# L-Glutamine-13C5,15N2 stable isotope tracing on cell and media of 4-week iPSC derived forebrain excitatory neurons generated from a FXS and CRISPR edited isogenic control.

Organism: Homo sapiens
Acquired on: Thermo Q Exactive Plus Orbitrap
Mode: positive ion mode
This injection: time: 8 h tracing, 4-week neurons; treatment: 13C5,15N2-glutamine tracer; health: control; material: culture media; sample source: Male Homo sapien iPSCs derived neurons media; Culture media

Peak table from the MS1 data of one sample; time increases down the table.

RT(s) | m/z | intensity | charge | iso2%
453 | 124.079 | 4.9e5 | - | -
453 | 194.102 | 3.7e5 | - | -
453 | 261.088 | 3.5e5 | - | -
453 | 307.026 | 3.1e5 | - | -
453 | 260.172 | 2.5e5 | - | -
453 | 401.214 | 2.2e5 | - | -
453 | 247.140 | 2.1e5 | - | -
453 | 227.175 | 2.0e5 | - | -
453 | 416.373 | 1.9e5 | - | -
453 | 285.124 | 1.6e5 | - | -
453 | 385.003 | 1.5e5 | - | -
453 | 148.043 | 1.2e5 | - | -
453 | 283.075 | 1.1e5 | - | -
453 | 280.169 | 1.1e5 | - | -
453 | 106.053 | 1.0e5 | - | -
453 | 173.129 | 6.4e4 | - | -
455 | 89.108 | 4.2e5 | - | -
455 | 120.061 | 2.5e5 | - | -
455 | 193.134 | 1.5e5 | - | -
455 | 120.071 | 1.5e5 | - | -
455 | 158.165 | 1.5e5 | - | -
455 | 405.199 | 1.2e5 | - | -
455 | 592.801 | 1.1e5 | - | -
455 | 340.259 | 1.0e5 | - | -
455 | 246.094 | 9.9e4 | - | -
455 | 220.118 | 9.9e4 | - | -
455 | 140.071 | 8.9e4 | - | -
455 | 156.150 | 7.7e4 | - | -
456 | 258.088 | 6.0e5 | - | -
456 | 390.105 | 5.5e5 | - | -
456 | 244.079 | 3.7e5 | - | -
456 | 235.073 | 1.6e5 | - | -
456 | 406.079 | 1.0e5 | - | -
456 | 181.097 | 8.3e4 | - | -
458 | 158.154 | 6.3e5 | - | -
458 | 314.138 | 5.0e5 | - | -
458 | 161.092 | 4.9e5 | - | -
458 | 146.081 | 4.3e5 | - | -
458 | 407.075 | 4.2e5 | - | -
458 | 176.092 | 2.8e5 | - | -
458 | 386.146 | 2.4e5 | - | -
458 | 125.108 | 2.4e5 | - | -
458 | 306.062 | 2.2e5 | - | -
458 | 330.097 | 1.9e5 | - | -
458 | 245.101 | 1.8e5 | - | -
458 | 198.043 | 1.7e5 | - | -
458 | 266.123 | 1.7e5 | - | -
458 | 180.062 | 1.6e5 | - | -
458 | 109.102 | 1.6e5 | - | -
458 | 106.069 | 1.6e5 | - | -
458 | 380.151 | 1.5e5 | - | -
458 | 275.103 | 1.3e5 | - | -
458 | 88.048 | 1.2e5 | - | -
459 | 365.105 | 6.9e5 | - | -
459 | 326.149 | 5.5e5 | - | -
459 | 214.067 | 3.6e5 | - | -
459 | 164.029 | 3.5e5 | - | -
459 | 335.095 | 3.1e5 | - | -
459 | 162.076 | 2.9e5 | - | -
459 | 383.116 | 2.0e5 | - | -
459 | 77.071 | 1.9e5 | - | -
459 | 121.063 | 1.8e5 | - | -
459 | 193.095 | 1.6e5 | - | -
459 | 112.095 | 1.6e5 | - | -
459 | 359.156 | 1.5e5 | - | -
459 | 105.045 | 1.3e5 | - | -
460 | 190.108 | 2.4e5 | - | -
460 | 399.137 | 2.2e5 | - | -
460 | 298.064 | 1.3e5 | - | -
462 | 284.080 | 5.8e5 | - | -
462 | 165.051 | 4.1e5 | - | -
462 | 208.061 | 2.7e5 | - | -
462 | 370.052 | 2.5e5 | - | -
462 | 204.087 | 2.3e5 | - | -
462 | 210.197 | 2.1e5 | - | -
462 | 349.074 | 1.8e5 | - | -
463 | 269.095 | 4.2e5 | - | -
465 | 686.098 | 7.6e5 | - | -
465 | 115.051 | 6.3e5 | - | -
465 | 338.122 | 5.3e5 | - | -
465 | 297.069 | 3.9e5 | - | -
465 | 252.144 | 2.8e5 | - | -
466 | 96.081 | 6.5e5 | - | -
466 | 468.141 | 5.3e5 | - | -
466 | 146.980 | 4.8e5 | - | -
466 | 129.139 | 3.8e5 | - | -
466 | 112.112 | 2.4e5 | - | -
466 | 501.201 | 2.3e5 | - | -
466 | 200.184 | 2.2e5 | - | -
467 | 72.056 | 6.9e5 | - | -
467 | 170.033 | 6.5e5 | - | -
467 | 336.087 | 5.7e5 | - | -
467 | 361.087 | 3.4e5 | - | -
467 | 491.180 | 3.1e5 | - | -
467 | 131.342 | 2.4e5 | - | -
469 | 258.092 | 6.6e5 | - | -
469 | 73.790 | 2.6e5 | - | -
469 | 116.144 | 2.1e5 | - | -
470 | 87.079 | 6.8e5 | - | -
472 | 91.053 | 7.2e5 | - | -
